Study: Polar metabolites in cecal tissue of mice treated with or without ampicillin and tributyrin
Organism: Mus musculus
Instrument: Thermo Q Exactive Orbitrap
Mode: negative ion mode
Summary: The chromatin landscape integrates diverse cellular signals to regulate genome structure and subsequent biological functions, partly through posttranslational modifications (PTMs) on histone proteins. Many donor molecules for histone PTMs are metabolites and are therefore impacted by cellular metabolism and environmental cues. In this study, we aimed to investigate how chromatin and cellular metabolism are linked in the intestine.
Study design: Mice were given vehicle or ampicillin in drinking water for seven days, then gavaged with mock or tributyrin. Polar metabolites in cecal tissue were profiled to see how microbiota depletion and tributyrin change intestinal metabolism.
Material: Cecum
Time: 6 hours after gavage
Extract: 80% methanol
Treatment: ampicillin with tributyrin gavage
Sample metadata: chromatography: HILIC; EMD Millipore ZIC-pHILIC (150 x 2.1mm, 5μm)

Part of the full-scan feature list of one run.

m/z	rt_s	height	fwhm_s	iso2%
61.988	592	5.1e7	42	-
130.087	592	8.7e6	17	-
254.015	592	1.4e6	44	-
137.105	592	5.9e5	15	-
146.966	594	8.3e5	23	-
236.005	594	4.6e5	49	-
128.035	605	4.7e5	27	-
462.192	605	1.3e6	34	3
89.025	613	1.3e8	25	1
187.042	613	3.0e6	19	-
160.062	613	8.1e5	21	-
186.046	615	6.9e5	23	-
107.036	616	6.6e5	13	-
242.078	616	5.8e5	17	-
103.040	624	8.0e5	29	-
243.062	628	5.3e5	17	-
199.038	630	6.3e6	15	1
148.044	632	4.6e6	17	4
154.058	632	4.5e5	15	-
203.083	634	2.1e6	17	-
94.981	634	5.5e5	25	-
443.193	638	6.4e5	19	4
151.026	641	9.0e6	19	-
151.061	664	1.4e6	19	-
116.072	666	5.7e6	17	-
114.056	666	2.8e6	11	-
194.103	666	2.4e6	11	-
128.010	674	7.7e6	33	-
152.002	674	1.1e6	27	5
163.061	676	6.8e5	19	-
193.072	676	5.9e5	17	-
239.077	678	2.1e6	17	-
282.084	678	6.1e5	13	-
219.015	682	5.5e5	164	-
128.035	693	1.3e7	15	1
308.099	695	6.6e5	13	-
206.103	695	6.5e5	13	-
146.082	695	4.9e5	17	-
155.010	697	1.2e6	15	-
367.105	699	7.0e5	15	3
71.014	699	4.2e5	33	-
111.020	705	9.3e6	974	-
158.979	705	6.7e5	25	-
90.028	705	4.2e5	96	-
174.956	707	7.5e5	23	-
146.046	709	2.2e6	15	1
227.067	709	1.5e6	320	2
273.073	709	1.2e6	320	-
61.988	711	1.8e6	100	-
157.037	711	1.2e6	21	-
106.041	714	5.1e5	8	-
189.041	716	2.6e6	14	1
124.991	718	3.7e6	14	5
179.056	720	1.2e6	19	-
106.041	722	6.1e5	8	-
181.072	728	1.1e7	19	1
371.137	730	2.3e6	17	3
180.067	730	1.8e6	15	-
227.077	730	7.5e5	23	-
322.123	730	5.6e5	19	5
370.140	730	5.6e5	17	-
221.067	730	5.5e5	17	-
137.036	738	6.9e5	17	-
75.009	738	5.6e5	171	-
339.110	740	5.3e5	23	-
149.046	741	8.9e6	27	1
112.986	751	1.0e6	102	-
209.067	755	8.3e5	16	-
152.996	759	5.7e5	14	-
187.098	767	4.3e5	15	-
179.056	776	5.4e6	20	1
105.019	776	1.5e6	17	-
559.204	779	6.7e5	13	5
302.101	782	9.4e6	15	2
165.040	782	3.1e6	15	-
242.080	782	2.9e6	17	1
164.039	782	4.2e5	15	-
387.165	786	6.4e5	13	-
209.067	787	1.7e6	13	2
130.051	789	5.6e5	21	-
88.041	791	2.5e7	17	-
130.062	791	9.6e6	17	-
106.041	791	9.1e5	22	-
170.997	797	6.3e5	19	6
207.051	797	5.4e5	21	-
290.088	799	1.5e6	17	2
118.051	804	1.6e7	15	1
123.062	804	5.1e5	15	-
72.009	804	4.6e5	15	-
163.025	806	1.3e6	17	-
103.004	806	8.6e5	15	-
74.025	806	7.7e5	15	-
177.040	808	6.1e5	15	-
474.183	809	9.4e5	11	5
138.020	810	6.7e5	25	-
191.056	812	1.4e7	13	1
547.189	812	1.1e6	11	6
135.030	814	9.0e6	21	1
401.130	814	7.3e5	15	4
245.043	816	1.8e6	15	2
80.917	816	7.0e5	19	-
78.919	816	6.4e5	19	-
154.062	822	2.4e6	27	-
170.833	827	5.4e6	13	57
168.836	827	3.3e6	13	-
174.829	827	1.0e6	13	-
179.056	829	2.7e7	15	1
167.021	829	7.1e6	13	1
165.040	829	3.1e6	33	1
236.078	829	1.5e6	13	-
377.086	829	6.1e5	13	33
161.046	829	5.9e5	29	-
96.970	831	9.1e6	23	38
59.014	831	5.4e5	11	-
80.975	831	5.2e5	21	-
283.030	831	4.3e5	11	-
226.996	833	7.2e6	19	33
191.020	833	2.6e6	21	-
129.019	833	2.5e6	21	-
117.019	833	5.7e5	21	-
85.030	833	5.4e5	21	-
71.014	833	5.1e5	21	-
226.012	833	5.0e5	17	-
111.009	833	4.9e5	21	-
466.124	834	1.5e6	11	3
173.009	835	1.4e6	21	-
208.986	835	9.3e5	21	32
99.009	835	9.1e5	21	-
125.001	835	7.2e5	13	-
391.101	835	6.3e5	13	32
281.088	835	4.2e5	11	-
145.014	837	1.3e6	21	-
308.099	837	6.8e5	11	-
305.045	837	4.1e5	23	-
480.140	839	1.7e6	15	3
749.082	839	4.9e5	27	29
165.019	841	1.3e6	30	-
242.034	841	7.8e5	15	3
125.007	845	9.8e5	19	-
106.041	845	4.8e5	11	-
124.007	846	1.2e8	19	4
249.022	846	4.4e6	17	9
79.957	846	1.8e6	19	-
125.004	846	5.3e5	17	-
499.052	847	8.4e5	27	17
145.062	848	1.5e7	17	1
127.051	848	6.7e5	17	-
167.997	848	4.5e5	19	-
288.120	850	5.5e5	15	-
165.040	864	5.5e6	15	1
262.057	864	5.5e5	30	4
226.996	866	7.0e5	15	33
128.010	866	6.6e5	104	-
74.025	866	5.4e5	32	-
525.035	866	4.9e5	17	-
131.046	867	3.0e6	12	1
113.036	867	4.2e5	13	-
503.069	879	4.9e5	11	5
466.101	879	4.3e5	13	4
195.051	881	1.6e7	20	2
399.095	881	2.6e6	13	3
662.103	881	3.8e6	15	-
540.054	881	3.6e6	15	4
664.118	881	3.3e6	15	6
214.049	883	6.1e6	17	1
398.099	883	6.1e5	13	-
561.112	885	5.6e5	11	4
104.036	886	5.2e6	19	-
766.109	887	7.6e5	17	9
693.120	887	4.1e5	11	5
346.056	888	2.1e6	17	2
379.069	888	1.2e6	23	4
174.088	888	1.1e6	17	-
131.083	888	6.3e5	15	-
174.017	888	6.3e5	26	-
461.152	888	9.5e5	17	5
522.088	890	5.0e5	13	4
175.025	894	2.8e7	17	1
115.004	894	9.4e5	17	-
173.009	894	6.5e5	23	-
99.009	894	5.3e5	23	-
653.140	894	5.6e5	11	7
359.043	896	1.2e6	13	3
306.076	899	1.4e7	15	4
613.161	900	4.9e5	13	-
106.041	901	4.3e5	8	-
228.064	909	1.7e6	19	-
168.043	909	1.2e6	17	-
78.959	911	1.0e6	17	-
545.154	911	5.8e5	13	6
110.985	913	1.4e6	17	-
267.072	913	6.8e5	17	-
466.101	913	5.1e5	11	4
286.060	915	2.4e6	15	5
257.078	915	6.9e5	13	-
262.057	917	2.4e6	13	2
146.046	918	6.8e7	15	1
102.056	918	2.3e6	15	-
161.046	918	6.3e5	21	-
158.046	918	4.4e5	13	-
152.060	918	4.3e5	15	-
128.035	920	5.9e6	17	1
188.056	920	1.7e6	13	-
488.163	921	4.6e5	17	5
261.073	922	4.2e5	13	-
87.009	924	1.2e6	81	-
243.062	924	1.1e6	13	3
207.051	926	6.4e5	17	-
650.216	926	4.3e6	11	7
766.227	926	5.2e5	13	-
628.177	928	4.3e5	18	8
225.062	930	3.3e6	20	-
179.056	930	7.3e5	20	-
549.167	934	1.2e7	16	6
636.200	934	6.9e6	13	7
503.162	934	5.6e6	16	5
695.189	934	1.5e6	20	8
132.030	937	1.8e7	18	1
88.041	937	1.1e6	18	-
137.041	937	5.1e5	18	-
240.051	937	4.7e5	15	-
713.200	937	4.2e5	18	11
273.008	939	2.4e6	18	5
563.183	939	4.6e5	20	7
174.041	940	5.8e6	15	1
147.030	942	2.6e6	47	-
675.176	944	9.0e5	11	7
209.030	948	4.2e5	49	-
171.006	950	5.6e6	15	12
343.020	952	4.5e5	14	8
558.065	956	9.5e5	16	4
495.043	956	7.4e5	14	6
323.029	958	8.2e5	16	2
298.024	958	6.0e5	21	-
426.022	963	9.2e5	17	-
357.104	965	7.8e5	17	3
168.991	965	4.1e5	15	-
527.102	966	4.4e5	11	-
210.029	969	5.5e6	15	-
96.970	969	3.8e6	15	-
192.018	969	1.1e6	13	-
606.075	969	1.8e7	15	5
632.100	969	5.0e5	11	4
133.014	971	1.2e7	15	1
78.959	971	5.5e6	17	-
106.041	971	7.1e5	13	-
75.009	971	6.2e5	27	-
117.019	973	1.1e7	15	1
73.030	973	8.7e5	15	-
242.997	973	7.3e5	19	5
613.140	975	2.5e6	17	6
347.040	977	4.4e5	15	-
103.004	978	2.6e6	17	1
112.040	978	9.5e5	23	-
112.052	978	9.3e5	55	-
59.014	978	7.1e5	17	5
140.012	980	3.9e6	23	1
711.221	981	5.8e5	19	9
147.030	982	4.0e6	15	1
193.035	986	1.2e6	17	-
448.113	987	9.9e5	36	4
145.014	998	4.7e6	15	1
101.025	998	2.5e6	17	1
229.012	998	4.2e5	29	-
106.041	1000	5.2e5	11	-
254.982	1002	1.6e6	23	-
194.946	1004	2.3e6	13	-
176.936	1004	1.6e6	13	-
259.022	1004	8.3e5	15	-
601.139	1004	6.0e5	17	6
96.970	1006	1.7e7	31	1
78.959	1006	3.2e6	33	-
445.053	1006	1.0e6	15	3
503.162	1006	4.2e5	20	5
861.169	1010	5.3e5	22	10
763.192	1011	5.6e6	20	9
711.220	1015	1.2e7	18	8
665.215	1015	1.1e7	16	8
87.009	1020	4.9e5	604	-
133.014	1022	8.5e7	16	1
115.004	1022	6.3e6	20	1
71.014	1022	1.2e6	22	-
106.041	1026	5.0e5	9	-
505.988	1028	9.0e6	17	3
535.037	1030	6.3e5	17	5
565.048	1035	1.5e7	15	5
135.030	1044	5.2e6	25	1
207.015	1044	1.3e6	19	2
314.019	1048	1.5e6	21	-
610.166	1049	5.0e5	18	6
223.046	1050	1.9e6	17	2
152.986	1050	8.1e5	18	5
195.992	1052	1.3e6	18	5
124.007	1054	6.4e5	18	-
152.002	1054	4.3e5	18	-
259.022	1058	6.9e5	18	-
184.986	1068	1.1e6	21	2
191.020	1068	9.0e5	39	-
827.269	1068	4.3e5	18	10
209.030	1070	5.0e6	23	2
535.085	1074	1.8e6	16	-
744.085	1074	5.2e5	16	7
124.007	1076	5.5e5	8	-
166.975	1089	4.4e5	13	-
236.023	1091	4.8e5	13	4
611.145	1095	1.7e7	15	10
649.101	1095	1.5e6	15	18
305.069	1097	1.0e6	17	-
88.988	1097	9.0e5	17	-
687.057	1097	6.2e5	13	21
482.961	1097	5.9e5	19	4
128.010	1098	7.6e5	9	-
469.204	1099	1.1e6	9	4
173.009	1100	2.3e6	15	1
129.019	1100	1.4e6	17	1
85.030	1100	5.3e5	17	-
96.960	1110	3.2e6	16	-
128.010	1110	1.1e6	33	-
116.960	1118	4.6e5	29	-
128.960	1120	1.8e7	29	8
100.965	1120	1.0e6	29	7
266.872	1120	6.1e5	21	22
95.986	1120	6.0e5	27	-
123.981	1122	5.1e5	29	-
111.009	1122	4.5e5	23	-
191.020	1124	5.2e6	19	1
250.898	1129	4.9e5	14	-
234.924	1135	9.4e5	15	8
220.966	1145	1.1e6	23	-
112.986	1147	7.0e7	31	1
84.991	1147	9.4e6	33	1
152.978	1147	3.5e6	25	-
218.950	1147	3.2e6	21	-
248.960	1147	2.2e6	23	2
180.973	1147	2.1e6	23	-
56.996	1147	1.4e6	33	-
190.955	1147	1.4e6	23	-
286.937	1147	1.1e6	21	-
100.986	1147	8.7e5	35	-
258.942	1147	8.3e5	19	-
288.953	1147	7.6e5	21	-
108.007	1147	5.5e5	29	-
316.948	1149	8.4e5	21	-
145.098	1152	9.8e5	21	-
84.009	1154	4.3e5	480	-
128.010	1176	1.3e6	462	-
173.104	1176	1.3e6	23	-
579.028	1180	6.4e5	18	6
194.906	1233	4.9e5	109	-
116.929	1235	1.6e6	158	-
124.007	1247	4.2e5	8	-
178.978	1595	4.6e5	251	-
106.041	1678	1.4e6	18	-
106.041	1722	2.2e6	10	-
107.036	1722	5.3e5	10	-
107.036	1737	4.4e5	22	-
106.041	1777	2.8e6	14	1
107.036	1777	5.3e5	14	-
